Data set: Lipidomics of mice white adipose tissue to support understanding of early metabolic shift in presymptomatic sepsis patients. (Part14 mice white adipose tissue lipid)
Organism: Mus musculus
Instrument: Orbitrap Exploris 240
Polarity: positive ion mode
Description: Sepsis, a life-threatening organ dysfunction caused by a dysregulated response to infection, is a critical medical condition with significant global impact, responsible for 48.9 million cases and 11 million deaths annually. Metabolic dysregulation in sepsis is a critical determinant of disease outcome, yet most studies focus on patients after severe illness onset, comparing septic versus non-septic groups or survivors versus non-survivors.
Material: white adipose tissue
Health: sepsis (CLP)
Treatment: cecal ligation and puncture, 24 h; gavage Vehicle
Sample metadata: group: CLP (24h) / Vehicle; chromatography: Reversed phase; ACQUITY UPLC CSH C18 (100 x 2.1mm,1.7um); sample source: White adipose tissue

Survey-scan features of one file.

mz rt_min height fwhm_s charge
438.379 6.20 6.5e5 8 -
213.060 6.20 4.9e5 5 -
463.130 6.20 4.7e5 8 -
203.086 6.21 3.1e6 5 -
852.165 6.21 2.2e6 7 1
299.062 6.21 2.1e6 7 -
852.335 6.21 2.0e6 7 -
285.010 6.21 1.3e6 6 -
852.111 6.21 1.2e6 5 -
212.566 6.21 1.1e6 7 -
738.507 6.21 1.0e6 7 -
372.101 6.21 8.0e5 5 -
308.025 6.21 7.4e5 6 -
227.022 6.21 6.7e5 6 -
227.449 6.21 6.0e5 6 -
818.213 6.22 2.7e6 5 1
359.028 6.22 1.8e6 7 -
355.070 6.23 3.2e6 6 -
719.570 6.23 2.1e6 8 1
857.202 6.23 1.3e6 6 1
445.120 6.23 1.2e6 8 1
866.266 6.23 1.0e6 6 -
664.485 6.23 8.5e5 9 -
912.198 6.23 6.8e5 3 -
832.585 6.25 1.1e6 6 -
664.551 6.25 5.6e5 10 -
288.922 6.25 4.6e5 2 -
738.543 6.26 5.4e5 8 1
564.251 6.28 8.8e5 5 -
582.473 6.29 2.4e6 6 1
751.582 6.29 8.4e5 5 1
609.189 6.29 3.1e5 5 -
519.139 6.30 5.8e5 10 1
427.357 6.31 5.3e5 7 -
654.247 6.31 4.2e5 5 1
428.364 6.33 5.7e5 9 -
707.169 6.34 7.2e5 6 1
563.074 6.34 4.5e5 6 1
723.143 6.35 2.2e6 6 1
579.106 6.35 3.3e5 6 1
583.434 6.36 3.1e5 7 1
744.261 6.37 2.0e6 7 1
578.478 6.37 6.4e5 6 1
758.276 6.37 3.8e5 7 -
836.199 6.38 2.7e6 7 1
819.171 6.38 6.0e5 7 -
820.173 6.38 5.3e5 6 1
450.431 6.40 1.4e6 6 -
890.575 6.40 4.0e5 6 1
968.261 6.40 3.8e5 6 1
804.551 6.41 2.0e6 7 1
726.530 6.41 1.7e6 5 1
864.229 6.41 1.0e6 5 1
940.230 6.41 4.8e5 5 1
681.470 6.41 4.6e5 6 1
866.523 6.41 4.0e5 8 1
768.553 6.42 1.1e6 7 1
912.197 6.42 8.4e5 8 1
820.526 6.42 3.5e5 5 1
740.548 6.43 8.0e5 5 1
451.434 6.43 3.9e5 7 -
560.903 6.46 4.8e5 7 2
714.507 6.47 1.3e6 7 1
654.247 6.49 3.6e5 9 1
522.150 6.50 4.2e5 7 1
760.200 6.52 6.1e5 7 -
761.201 6.52 5.0e5 7 1
892.257 6.52 3.0e5 7 -
628.216 6.53 1.5e6 10 1
627.216 6.56 2.3e6 10 -
733.243 6.58 3.5e6 8 -
746.259 6.58 3.1e6 8 1
758.276 6.58 1.5e6 6 1
685.187 6.59 2.9e6 7 -
687.185 6.59 1.6e6 8 1
651.145 6.59 9.1e5 7 -
769.140 6.59 3.0e5 7 1
579.106 6.60 7.9e5 7 1
686.187 6.61 2.2e6 8 -
734.242 6.61 1.6e6 8 1
563.074 6.61 1.0e6 7 1
728.230 6.61 9.8e5 6 1
652.146 6.61 6.7e5 7 1
655.195 6.61 3.4e5 6 -
716.229 6.63 8.1e5 8 1
475.004 6.63 3.1e5 7 -
792.576 6.64 4.3e5 7 1
376.395 6.65 5.7e5 4 -
764.522 6.66 2.1e6 14 1
832.585 6.67 2.8e6 13 1
742.562 6.67 2.6e6 6 1
659.492 6.67 7.6e5 7 2
968.260 6.67 4.3e5 5 1
691.575 6.67 3.4e5 12 1
738.507 6.67 3.2e5 6 -
590.478 6.68 4.7e5 5 1
682.526 6.68 3.4e5 5 1
780.510 6.68 3.1e5 6 1
569.541 6.68 3.0e5 5 -
798.528 6.69 1.3e6 7 1
714.506 6.69 1.2e6 8 1
794.570 6.69 1.0e6 8 1
764.557 6.69 6.8e5 7 1
786.530 6.69 5.9e5 8 -
816.590 6.69 3.8e5 8 1
440.332 6.69 3.3e5 7 3
566.478 6.69 3.3e5 6 1
369.352 6.70 3.5e6 11 1
882.601 6.70 6.2e5 7 1
736.586 6.70 3.6e5 7 -
718.582 6.70 3.2e5 5 1
790.536 6.71 1.9e6 6 1
812.544 6.71 8.1e5 7 1
371.241 6.71 4.5e5 15 -
331.248 6.71 3.3e5 12 -
214.918 6.71 3.0e5 10 -
429.373 6.72 1.2e6 10 1
746.513 6.72 5.2e5 7 1
371.264 6.73 3.2e6 4 2
858.601 6.73 9.4e5 7 1
766.531 6.73 4.8e5 12 1
742.041 6.73 4.5e5 3 1
768.552 6.73 4.1e5 6 1
391.778 6.73 3.3e5 3 -
730.535 6.74 1.3e6 7 2
1066.842 6.74 4.7e5 7 2
1000.269 6.74 4.0e5 7 1
722.548 6.76 2.6e6 4 2
696.497 6.76 8.9e5 7 1
1081.817 6.76 8.8e5 3 -
578.479 6.76 7.5e5 5 1
730.030 6.76 7.3e5 8 -
766.575 6.76 6.9e5 7 1
1082.317 6.76 4.6e5 5 -
740.559 6.76 3.1e5 9 -
780.554 6.76 3.0e5 7 -
1074.834 6.77 6.4e5 6 -
1073.833 6.77 5.3e5 6 -
715.557 6.77 4.2e5 7 2
203.086 6.78 9.1e5 7 -
528.411 6.78 3.3e5 9 -
841.526 6.79 1.0e6 7 -
870.479 6.79 8.0e5 7 -
803.496 6.79 6.4e5 7 1
864.229 6.79 3.1e5 6 -
813.532 6.80 7.2e5 7 1
726.058 6.80 4.6e5 6 -
685.565 6.80 4.3e5 6 -
741.021 6.80 3.9e5 7 -
714.560 6.80 3.8e5 7 2
823.524 6.80 3.7e5 8 1
865.231 6.80 3.0e5 7 -
836.198 6.81 9.4e5 7 1
860.450 6.81 5.4e5 7 1
793.545 6.81 4.8e5 7 1
774.543 6.81 4.3e5 5 -
777.500 6.81 4.2e5 7 -
804.553 6.81 3.6e5 10 -
787.526 6.82 1.4e6 8 1
716.559 6.82 5.3e5 8 1
1428.126 6.82 4.9e5 5 1
757.043 6.82 4.6e5 7 -
842.529 6.82 4.5e5 7 -
1066.346 6.82 3.1e5 3 -
802.492 6.83 8.2e5 7 -
855.515 6.83 5.4e5 8 -
871.484 6.83 4.6e5 8 -
836.542 6.83 4.5e5 9 -
640.231 6.84 6.0e5 7 1
762.504 6.84 4.0e5 7 -
779.229 6.84 3.8e5 5 -
844.525 6.86 1.3e6 6 1
790.576 6.87 8.0e5 7 1
770.570 6.90 1.2e6 11 -
912.197 6.90 1.1e6 22 1
774.528 6.90 3.1e5 7 1
941.229 6.91 7.0e5 7 1
940.227 6.91 6.9e5 7 -
878.284 6.91 3.0e5 6 1
772.528 6.93 9.3e5 7 1
968.259 6.93 5.7e5 7 1
771.575 6.93 5.6e5 11 -
438.347 6.93 4.6e5 6 1
910.217 6.93 3.3e5 20 -
416.365 6.94 1.7e6 6 1
760.199 7.00 3.5e5 6 1
680.480 7.02 5.3e5 7 1
604.494 7.03 8.0e5 7 1
609.449 7.03 3.7e5 7 1
625.423 7.03 2.9e5 8 1
986.216 7.06 3.3e5 13 1
620.525 7.09 1.1e6 5 1
634.542 7.09 5.9e5 6 1
737.641 7.09 3.2e5 7 -
686.219 7.09 3.2e5 8 1
592.494 7.11 3.5e6 7 1
597.449 7.11 1.8e6 7 1
613.423 7.11 1.3e6 7 1
858.525 7.15 1.3e6 9 1
874.491 7.15 7.2e5 9 1
792.591 7.15 5.5e5 7 1
880.508 7.15 3.0e5 9 1
729.591 7.16 2.5e6 8 1
896.473 7.16 3.5e5 9 1
858.601 7.17 5.6e5 8 1
800.323 7.22 1.4e6 7 1
429.089 7.22 3.0e5 6 -
772.292 7.23 3.0e6 7 1
752.562 7.23 4.3e5 7 1
785.286 7.23 4.1e5 7 -
765.192 7.23 4.1e5 7 1
604.371 7.23 3.7e5 16 1
771.273 7.23 3.5e5 6 -
587.343 7.23 3.3e5 9 1
667.176 7.24 1.2e6 7 1
786.311 7.24 8.0e5 7 1
427.251 7.24 5.5e5 9 1
567.911 7.24 4.2e5 9 2
745.191 7.24 3.2e5 7 -
760.200 7.25 1.4e6 7 1
790.247 7.25 6.0e5 7 1
766.574 7.25 3.6e5 12 -
609.326 7.26 4.5e5 8 1
430.379 7.27 1.3e6 7 1
429.373 7.27 1.2e6 12 -
836.198 7.27 3.1e5 12 -
752.538 7.29 4.2e5 5 1
454.462 7.31 5.4e5 7 1
492.478 7.31 4.3e5 6 1
906.315 7.31 4.0e5 7 1
925.514 7.33 9.1e5 8 1
446.371 7.33 5.1e5 32 -
510.488 7.33 4.3e5 7 -
909.546 7.34 1.7e6 8 1
371.240 7.34 3.5e5 5 -
517.885 7.35 4.0e5 5 -
627.535 7.36 2.9e6 6 1
631.513 7.37 6.2e5 6 -
932.621 7.37 3.9e5 6 1
826.610 7.37 3.3e5 5 -
787.587 7.37 3.2e5 8 -
930.609 7.38 5.9e5 5 1
635.465 7.38 5.7e5 9 -
855.659 7.38 5.3e5 8 -
740.522 7.38 4.0e5 9 -
783.496 7.39 1.3e6 8 -
203.086 7.39 1.1e6 7 -
841.623 7.39 6.9e5 7 1
793.559 7.39 6.6e5 5 2
783.450 7.39 5.9e5 7 -
786.504 7.39 5.8e5 7 -
941.544 7.39 4.7e5 9 -
636.468 7.39 4.4e5 7 -
931.521 7.39 3.1e5 12 -
227.451 7.39 3.0e5 6 -
630.511 7.40 1.4e6 7 -
866.524 7.40 1.3e6 8 1
805.050 7.40 8.0e5 6 -
651.438 7.40 6.5e5 8 -
1257.310 7.40 3.3e5 3 -
839.553 7.40 3.1e5 6 -
935.513 7.40 3.1e5 7 -
858.597 7.41 9.7e5 7 1
410.762 7.41 8.8e5 9 2
872.539 7.41 8.2e5 7 1
1218.831 7.41 6.8e5 4 -
840.625 7.41 6.0e5 9 -
938.532 7.41 4.3e5 9 1
1192.326 7.41 4.0e5 3 2
1219.332 7.41 3.9e5 5 -
999.505 7.41 3.6e5 7 -
862.289 7.41 3.1e5 7 -
801.545 7.42 9.2e5 6 2
754.535 7.42 8.4e5 11 1
762.530 7.42 6.7e5 10 1
203.081 7.42 4.9e5 8 -
966.529 7.42 4.5e5 7 -
787.509 7.42 3.9e5 7 -
934.512 7.43 5.6e5 9 -
862.508 7.43 4.2e5 9 -
1009.528 7.43 3.6e5 9 1
942.548 7.43 3.5e5 9 -
882.495 7.43 3.1e5 5 -
768.591 7.45 7.0e5 8 1
889.525 7.45 3.3e5 6 -
780.551 7.46 4.3e5 10 -
748.527 7.48 2.8e6 8 1
722.513 7.48 9.3e5 8 1
559.433 7.50 2.1e6 6 1
575.407 7.50 1.6e6 6 1
742.575 7.50 1.3e6 12 1
554.478 7.51 2.0e6 7 1
680.481 7.51 8.2e5 6 1
582.510 7.51 5.7e5 6 1
631.496 7.51 4.3e5 8 1
865.650 7.51 4.3e5 8 -
607.391 7.51 3.0e5 6 1
659.528 7.53 2.1e6 7 1
645.512 7.53 2.9e5 7 1
586.438 7.54 1.3e6 8 1
816.263 7.56 2.6e6 7 1
857.185 7.56 1.4e6 6 1
788.233 7.56 4.7e5 7 1
894.277 7.59 2.8e6 7 1
836.198 7.59 1.4e6 8 -
874.161 7.59 1.3e6 6 1
878.242 7.59 5.0e5 5 -
893.257 7.59 4.5e5 5 -
817.193 7.60 1.9e6 7 1
873.159 7.60 1.3e6 7 -
609.593 7.60 9.5e5 7 1
864.229 7.60 8.1e5 5 1
686.220 7.60 5.9e5 10 -
687.219 7.60 4.5e5 10 -
837.200 7.61 1.3e6 7 1
879.243 7.61 6.0e5 8 -
518.493 7.62 3.3e6 6 1
558.486 7.62 2.3e6 6 1
766.561 7.62 6.7e5 10 -
574.460 7.62 6.2e5 5 1
625.422 7.62 3.0e5 5 1
830.568 7.63 2.9e6 8 1
727.572 7.63 9.8e5 8 -
880.590 7.63 8.1e5 8 1
604.493 7.63 7.0e5 6 1
609.449 7.63 4.0e5 4 -
722.553 7.64 9.9e5 7 -
846.540 7.64 8.6e5 8 1
688.217 7.64 4.5e5 8 -
526.431 7.64 3.1e5 14 -
736.584 7.64 3.0e5 5 -
700.574 7.65 1.6e6 7 1
398.762 7.66 1.1e6 10 -
834.528 7.66 8.6e5 10 1
798.162 7.66 5.1e5 10 -
720.551 7.66 4.5e5 6 -
820.583 7.66 4.1e5 5 -
728.577 7.66 4.1e5 8 -
1316.048 7.66 2.9e5 3 -
811.540 7.67 9.0e5 6 -
850.493 7.67 4.4e5 5 -
682.564 7.67 4.3e5 4 -
723.556 7.67 4.3e5 5 -
630.509 7.68 7.5e5 8 1
788.544 7.68 7.0e5 11 -
816.557 7.68 6.6e5 5 -
838.512 7.68 5.0e5 8 -
669.154 7.69 1.7e6 9 1
1148.337 7.69 9.6e5 6 2
816.621 7.69 6.2e5 12 -
1221.304 7.69 5.7e5 7 -
781.508 7.69 4.5e5 10 -
1198.310 7.69 4.3e5 6 -
848.544 7.70 1.3e6 9 1
759.688 7.70 1.1e6 7 -
819.282 7.70 9.7e5 10 -
914.529 7.70 8.7e5 10 -
815.554 7.70 7.9e5 8 -
238.099 7.70 6.9e5 102 -
1199.311 7.70 6.3e5 5 -
672.153 7.70 5.6e5 6 -
799.162 7.70 5.1e5 8 -
805.030 7.70 4.3e5 4 -
227.451 7.70 4.2e5 10 -
704.518 7.70 4.0e5 12 -
907.516 7.70 3.5e5 9 -
769.556 7.72 2.1e6 6 2
780.227 7.72 1.7e6 8 1
777.541 7.72 1.7e6 6 2
203.086 7.72 1.5e6 8 -
781.055 7.72 1.3e6 6 -
1191.320 7.72 8.1e5 5 -
831.658 7.72 8.1e5 9 1
789.543 7.72 4.9e5 10 -
399.263 7.72 4.3e5 9 -
804.263 7.73 3.4e6 8 1
842.522 7.73 2.1e6 10 1
917.544 7.73 1.1e6 9 1
1182.331 7.73 8.9e5 7 2
1156.322 7.73 8.5e5 6 2
781.188 7.73 6.9e5 8 1
1159.335 7.73 6.9e5 5 2
812.040 7.73 6.8e5 8 -
865.530 7.73 5.8e5 10 -
815.052 7.73 4.7e5 6 -
845.529 7.73 4.0e5 10 -
797.161 7.74 8.5e5 8 -
671.153 7.74 7.4e5 8 -
820.276 7.74 6.5e5 8 -
985.529 7.74 6.2e5 10 -
826.542 7.74 4.3e5 8 -
858.491 7.74 3.9e5 4 -
975.497 7.75 3.9e5 3 -
838.560 7.76 2.1e6 8 1
942.527 7.76 7.1e5 10 -
817.623 7.76 6.9e5 10 -
808.260 7.76 4.2e5 5 -
910.511 7.77 6.8e5 11 1
690.508 7.79 5.2e5 10 1
698.513 7.79 4.2e5 11 -
